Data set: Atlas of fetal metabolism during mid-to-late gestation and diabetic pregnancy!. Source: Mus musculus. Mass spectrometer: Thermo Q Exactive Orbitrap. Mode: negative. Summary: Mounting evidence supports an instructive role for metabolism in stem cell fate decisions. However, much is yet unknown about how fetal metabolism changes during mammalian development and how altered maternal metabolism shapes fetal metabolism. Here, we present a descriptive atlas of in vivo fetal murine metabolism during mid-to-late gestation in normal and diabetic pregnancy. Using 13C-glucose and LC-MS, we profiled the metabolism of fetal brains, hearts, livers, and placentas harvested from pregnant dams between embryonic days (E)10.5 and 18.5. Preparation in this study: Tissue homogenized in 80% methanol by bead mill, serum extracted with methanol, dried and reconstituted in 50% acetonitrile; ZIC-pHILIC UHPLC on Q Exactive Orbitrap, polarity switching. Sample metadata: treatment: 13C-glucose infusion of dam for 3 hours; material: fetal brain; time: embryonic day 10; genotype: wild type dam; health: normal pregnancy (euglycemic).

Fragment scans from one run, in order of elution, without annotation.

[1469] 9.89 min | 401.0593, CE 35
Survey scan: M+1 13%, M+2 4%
58.028 (70); 96.008 (538); 96.959 (81); 128.034 (1000)
146.045 (243); 155.045 (142); 182.045 (270); 226.035 (107)
285.072 (193)

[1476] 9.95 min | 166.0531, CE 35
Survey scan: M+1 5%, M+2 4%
68.994 (121); 79.956 (356); 80.964 (28); 122.032 (17)
122.966 (22); 166.053 (1000)

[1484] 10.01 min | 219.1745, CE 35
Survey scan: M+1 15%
78.958 (13); 200.901 (9); 219.175 (1000)

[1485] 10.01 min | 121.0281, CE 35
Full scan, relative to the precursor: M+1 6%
79.956 (53); 93.033 (182); 94.992 (252); 114.096 (54)
121.028 (1000)

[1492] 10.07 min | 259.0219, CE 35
78.958 (1000); 96.968 (614); 192.919 (208); 198.989 (94)
232.911 (402); 259.020 (240)

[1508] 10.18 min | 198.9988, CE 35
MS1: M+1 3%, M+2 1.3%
58.992 (200); 68.994 (241); 78.958 (129); 128.995 (1000)
146.986 (130)

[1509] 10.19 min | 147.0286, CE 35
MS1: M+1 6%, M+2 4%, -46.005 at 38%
59.012 (257); 75.007 (312); 85.028 (788); 86.950 (232)
87.007 (929); 101.974 (288); 103.058 (259); 141.079 (229)
147.028 (1000)

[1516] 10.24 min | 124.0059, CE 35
76.035 (211); 79.956 (315); 124.006 (1000)

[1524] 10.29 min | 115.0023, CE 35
68.994 (117); 71.012 (1000); 71.049 (110); 115.002 (69)

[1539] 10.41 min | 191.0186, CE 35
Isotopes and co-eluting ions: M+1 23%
57.033 (47); 71.012 (59); 75.007 (56); 85.028 (319)
86.031 (44); 87.007 (805); 88.011 (59); 111.007 (1000)
112.011 (128); 115.002 (99); 129.018 (80); 191.019 (42)

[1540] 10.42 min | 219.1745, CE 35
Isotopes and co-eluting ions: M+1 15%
78.958 (6); 96.959 (62); 98.954 (39); 98.963 (8)
219.175 (1000)

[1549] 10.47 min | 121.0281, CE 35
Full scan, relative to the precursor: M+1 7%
93.033 (242); 94.991 (316); 102.006 (50); 121.028 (1000)

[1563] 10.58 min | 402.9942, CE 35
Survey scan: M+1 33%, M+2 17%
60.909 (200); 78.958 (1000); 96.959 (483); 109.060 (211)
111.019 (557); 112.969 (212); 128.842 (193); 158.924 (829)
173.845 (210); 269.912 (208); 272.957 (324)

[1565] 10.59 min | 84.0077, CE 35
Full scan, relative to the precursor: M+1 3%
50.763 (834); 64.161 (772); 78.450 (1000)

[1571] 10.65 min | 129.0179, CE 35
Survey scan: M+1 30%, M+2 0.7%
58.992 (390); 68.994 (354); 85.028 (1000); 86.031 (153)
129.017 (70)

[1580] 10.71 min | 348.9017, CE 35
78.958 (222); 96.959 (1000); 174.946 (151)

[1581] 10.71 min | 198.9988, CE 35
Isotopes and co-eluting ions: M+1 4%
58.993 (251); 68.013 (47); 68.994 (288); 78.957 (88)
128.995 (1000); 146.986 (149); 176.941 (54)

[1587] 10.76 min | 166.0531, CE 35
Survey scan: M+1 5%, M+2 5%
60.992 (17); 68.994 (120); 79.956 (349); 80.964 (35)
122.031 (16); 122.966 (41); 140.976 (18); 166.053 (1000)

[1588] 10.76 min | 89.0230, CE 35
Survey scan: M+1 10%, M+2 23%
60.992 (166); 71.013 (33); 73.010 (53); 89.023 (1000)

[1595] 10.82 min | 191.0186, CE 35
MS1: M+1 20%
85.028 (311); 87.007 (557); 111.007 (1000); 112.011 (104)
129.018 (64); 191.018 (59)

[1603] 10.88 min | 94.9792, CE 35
76.969 (1000); 94.979 (615)

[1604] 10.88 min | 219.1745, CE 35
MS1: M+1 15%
78.957 (12); 200.900 (7); 219.175 (1000)

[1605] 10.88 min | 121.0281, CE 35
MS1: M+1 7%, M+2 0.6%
79.956 (50); 93.033 (208); 94.992 (400); 121.028 (1000)

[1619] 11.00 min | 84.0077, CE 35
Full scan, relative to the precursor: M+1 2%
51.052 (870); 66.637 (1000); 68.019 (858); 69.188 (956)

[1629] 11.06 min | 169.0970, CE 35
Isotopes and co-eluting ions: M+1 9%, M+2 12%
71.012 (136); 74.023 (66); 125.095 (101); 169.097 (1000)

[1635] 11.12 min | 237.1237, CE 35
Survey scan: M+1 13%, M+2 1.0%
59.073 (23); 61.987 (90); 78.958 (136); 79.114 (21)
94.979 (22); 95.011 (21); 131.081 (25); 166.053 (113)
183.131 (21); 193.134 (157); 200.900 (44); 218.910 (89)
225.152 (24); 237.124 (1000)

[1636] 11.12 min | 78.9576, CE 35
59.905 (7); 78.958 (1000)

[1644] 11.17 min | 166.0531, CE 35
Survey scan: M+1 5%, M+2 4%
60.992 (15); 68.994 (112); 79.956 (366); 80.964 (33)
122.966 (49); 140.977 (24); 166.053 (1000)

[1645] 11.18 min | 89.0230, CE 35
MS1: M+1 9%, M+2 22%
59.012 (33); 60.992 (43); 89.023 (1000)

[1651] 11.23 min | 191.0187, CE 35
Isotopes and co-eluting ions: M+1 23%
72.992 (60); 73.028 (51); 85.028 (345); 87.007 (471)
111.007 (1000); 112.011 (99); 117.018 (92); 129.018 (76)
154.998 (68); 173.008 (76); 191.018 (62)

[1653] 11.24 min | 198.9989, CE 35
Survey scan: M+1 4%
58.992 (197); 68.994 (269); 78.958 (79); 128.995 (1000)
146.986 (146); 176.940 (74)

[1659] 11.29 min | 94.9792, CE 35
76.969 (1000); 94.979 (558)

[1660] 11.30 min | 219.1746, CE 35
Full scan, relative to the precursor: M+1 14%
78.958 (13); 219.175 (1000)

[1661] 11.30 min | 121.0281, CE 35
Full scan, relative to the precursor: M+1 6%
70.962 (43); 93.033 (244); 94.992 (508); 121.028 (1000)

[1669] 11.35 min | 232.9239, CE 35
78.958 (54); 83.049 (72); 96.968 (81); 210.917 (101)
214.881 (99); 214.913 (1000); 232.924 (668)

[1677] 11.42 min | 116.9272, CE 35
59.012 (20); 60.992 (270); 72.968 (106); 73.028 (445)
74.992 (52); 90.970 (28); 99.007 (23); 99.924 (223)
116.927 (1000)

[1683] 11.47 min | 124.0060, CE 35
79.956 (411); 118.912 (235); 124.006 (1000)

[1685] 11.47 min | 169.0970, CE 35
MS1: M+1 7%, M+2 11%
71.013 (82); 74.023 (77); 75.104 (72); 125.096 (105)
150.936 (93); 161.087 (66); 169.097 (1000)

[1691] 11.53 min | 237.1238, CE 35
61.987 (103); 78.958 (151); 94.979 (40); 158.892 (76)
159.893 (144); 166.053 (177); 193.134 (180); 195.152 (29)
200.899 (55); 218.859 (40); 218.911 (100); 219.861 (43)
237.124 (1000)

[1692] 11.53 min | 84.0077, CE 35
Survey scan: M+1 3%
55.361 (633); 59.183 (625); 61.506 (1000); 63.132 (592)
81.142 (727)

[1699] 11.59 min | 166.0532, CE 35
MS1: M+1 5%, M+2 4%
60.992 (15); 68.994 (121); 79.956 (346); 80.964 (29)
122.031 (15); 122.966 (57); 140.976 (21); 166.053 (1000)

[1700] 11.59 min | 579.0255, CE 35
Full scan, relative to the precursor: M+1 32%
78.958 (1000); 96.968 (333); 111.019 (695); 158.924 (998)
166.053 (47); 192.989 (113); 211.000 (50); 254.991 (188)
272.957 (212); 305.018 (160); 323.029 (180); 384.984 (165)
402.992 (244)

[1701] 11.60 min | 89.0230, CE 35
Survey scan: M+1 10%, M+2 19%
59.012 (39); 60.992 (43); 71.012 (50); 89.023 (1000)

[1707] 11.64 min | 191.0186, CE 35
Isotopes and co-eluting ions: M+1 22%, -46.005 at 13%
57.033 (43); 71.012 (43); 85.028 (296); 87.007 (762)
88.011 (74); 111.007 (1000); 112.010 (101); 129.018 (92)
164.938 (143); 168.947 (42); 191.019 (83)

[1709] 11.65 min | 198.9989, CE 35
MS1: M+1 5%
58.992 (197); 68.994 (266); 78.958 (58); 128.995 (1000)
146.986 (162); 176.941 (78)

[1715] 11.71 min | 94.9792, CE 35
76.969 (1000); 94.979 (583)

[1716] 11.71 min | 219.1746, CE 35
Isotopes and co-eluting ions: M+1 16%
78.958 (10); 219.175 (1000)

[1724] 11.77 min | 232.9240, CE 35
78.958 (46); 83.049 (64); 96.968 (76); 99.007 (57)
101.023 (144); 145.013 (153); 210.917 (113); 214.882 (94)
214.913 (1000); 232.924 (583)

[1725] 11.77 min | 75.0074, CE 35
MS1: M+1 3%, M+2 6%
52.574 (32); 53.142 (24); 62.950 (29); 64.388 (28)
72.563 (28); 72.992 (44); 73.028 (37); 75.007 (1000)

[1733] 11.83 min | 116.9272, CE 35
60.992 (39); 72.968 (17); 73.028 (21); 74.992 (8)
99.924 (178); 116.927 (1000)

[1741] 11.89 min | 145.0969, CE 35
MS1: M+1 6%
56.994 (249); 60.992 (28); 78.958 (20); 100.924 (17)
100.984 (27); 101.059 (34); 102.055 (28); 145.097 (1000)

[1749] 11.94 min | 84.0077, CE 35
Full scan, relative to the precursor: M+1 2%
60.014 (1000); 64.555 (866)

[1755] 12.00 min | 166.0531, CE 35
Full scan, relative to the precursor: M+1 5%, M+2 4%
60.992 (17); 68.994 (106); 79.956 (339); 80.964 (31)
122.966 (53); 140.977 (30); 166.053 (1000)

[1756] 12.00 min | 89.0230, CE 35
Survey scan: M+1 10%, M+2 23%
71.012 (32); 87.007 (31); 89.023 (1000)

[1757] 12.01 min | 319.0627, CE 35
145.097 (1000); 154.946 (227); 172.957 (166)

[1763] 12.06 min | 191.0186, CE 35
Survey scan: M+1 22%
57.033 (50); 82.019 (58); 85.028 (298); 87.007 (1000)
101.023 (57); 111.007 (937); 112.011 (137); 129.018 (81)
164.939 (99)

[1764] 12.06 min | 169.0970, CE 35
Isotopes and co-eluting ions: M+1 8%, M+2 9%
71.013 (82); 78.958 (58); 142.123 (91); 169.098 (1000)

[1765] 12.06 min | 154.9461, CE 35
51.053 (25); 64.287 (29); 76.401 (28); 78.909 (28)
99.275 (35); 121.450 (32); 143.363 (35); 154.946 (1000)

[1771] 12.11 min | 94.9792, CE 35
76.969 (1000); 94.979 (624)

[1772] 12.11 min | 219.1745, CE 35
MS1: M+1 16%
78.958 (5); 99.970 (9); 145.097 (6); 145.976 (14)
215.034 (22); 219.175 (1000)
